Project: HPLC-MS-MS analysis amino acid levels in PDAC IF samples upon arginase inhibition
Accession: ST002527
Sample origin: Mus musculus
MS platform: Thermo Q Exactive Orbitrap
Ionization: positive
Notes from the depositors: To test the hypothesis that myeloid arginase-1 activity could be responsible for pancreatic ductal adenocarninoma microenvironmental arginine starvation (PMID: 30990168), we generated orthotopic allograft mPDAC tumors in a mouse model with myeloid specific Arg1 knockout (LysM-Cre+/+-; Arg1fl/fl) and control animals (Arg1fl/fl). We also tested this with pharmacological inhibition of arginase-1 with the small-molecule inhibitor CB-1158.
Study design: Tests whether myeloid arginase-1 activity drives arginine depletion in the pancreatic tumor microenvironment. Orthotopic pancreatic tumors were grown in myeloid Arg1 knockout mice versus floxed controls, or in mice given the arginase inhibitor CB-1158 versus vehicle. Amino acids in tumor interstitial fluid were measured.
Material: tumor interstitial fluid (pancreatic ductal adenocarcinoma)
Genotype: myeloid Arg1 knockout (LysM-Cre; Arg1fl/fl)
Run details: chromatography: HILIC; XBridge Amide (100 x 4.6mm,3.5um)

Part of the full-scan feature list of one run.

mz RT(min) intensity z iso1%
206.084 7.12 6.0e4 - -
167.081 7.12 5.8e4 - -
174.076 7.12 4.7e4 - -
138.043 7.14 8.9e5 - -
270.085 7.14 3.9e5 - -
121.084 7.14 3.3e5 - -
219.079 7.14 3.1e5 - -
111.092 7.14 3.0e5 - -
123.117 7.14 2.9e5 - -
275.110 7.14 2.1e5 - -
178.072 7.14 1.9e5 - -
390.161 7.14 1.5e5 - -
106.086 7.14 1.2e5 - -
201.112 7.14 1.1e5 - -
169.061 7.14 1.0e5 - -
256.118 7.14 9.6e4 - -
67.271 7.14 8.1e4 - -
372.248 7.14 7.8e4 - -
152.056 7.14 7.8e4 - -
281.008 7.14 7.1e4 - -
152.070 7.14 7.0e4 - -
206.165 7.14 6.7e4 - -
256.175 7.14 5.8e4 - -
168.123 7.14 5.0e4 - -
172.133 7.14 4.9e4 - -
247.166 7.17 1.0e6 - -
444.193 7.17 5.6e5 - -
434.166 7.17 4.6e5 - -
218.186 7.17 4.4e5 - -
453.245 7.17 3.7e5 - -
243.217 7.17 2.8e5 - -
385.316 7.17 2.8e5 - -
186.162 7.17 2.2e5 - -
332.096 7.17 2.1e5 - -
246.206 7.17 2.0e5 - -
365.002 7.17 1.3e5 - -
260.149 7.17 9.5e4 - -
326.279 7.17 8.8e4 - -
288.180 7.17 8.3e4 - -
476.756 7.17 6.6e4 - -
300.201 7.17 5.4e4 - -
76.076 7.17 4.8e4 - -
190.143 7.19 8.9e5 1 8
159.091 7.19 4.8e5 - -
146.060 7.19 4.5e5 1 19
207.112 7.19 3.3e5 - -
206.094 7.19 2.8e5 - -
289.186 7.19 2.1e5 - -
265.034 7.19 1.9e5 - -
454.743 7.19 1.6e5 - -
231.134 7.19 1.5e5 - -
76.039 7.19 1.5e5 - -
371.301 7.19 1.5e5 - -
160.075 7.19 1.5e5 - -
218.033 7.19 1.2e5 - -
326.145 7.19 1.2e5 - -
279.194 7.19 1.0e5 - -
170.060 7.19 9.6e4 - -
107.049 7.19 9.3e4 - -
153.041 7.19 9.0e4 - -
158.012 7.19 8.7e4 - -
168.138 7.19 7.9e4 - -
324.264 7.19 5.9e4 - -
312.152 7.19 5.5e4 - -
161.092 7.19 5.4e4 - -
117.057 7.19 4.2e4 - -
111.081 7.21 5.4e5 - -
118.065 7.21 5.4e5 - -
217.140 7.21 4.8e5 - -
144.080 7.21 3.8e5 - -
158.090 7.21 3.3e5 - -
152.107 7.21 2.9e5 - -
174.107 7.21 2.8e5 - -
132.081 7.21 2.7e5 - -
199.116 7.21 2.3e5 - -
231.084 7.21 2.2e5 - -
103.054 7.21 1.8e5 - -
264.054 7.21 1.7e5 - -
249.061 7.21 1.7e5 - -
303.065 7.21 1.7e5 - -
177.120 7.21 1.3e5 - -
67.042 7.21 9.9e4 - -
400.181 7.21 7.2e4 - -
338.967 7.21 6.4e4 - -
116.891 7.21 6.2e4 - -
182.081 7.21 5.4e4 - -
229.154 7.24 8.4e5 1 17
258.074 7.24 6.8e5 - -
169.084 7.24 6.4e5 - -
139.112 7.24 5.8e5 - -
178.117 7.24 4.8e5 - -
243.053 7.24 4.5e5 - -
132.094 7.24 4.2e5 - -
209.102 7.24 3.6e5 - -
149.059 7.24 3.1e5 - -
140.079 7.24 2.9e5 - -
167.083 7.24 2.8e5 - -
190.086 7.24 2.7e5 - -
131.049 7.24 2.5e5 - -
128.107 7.24 2.1e5 - -
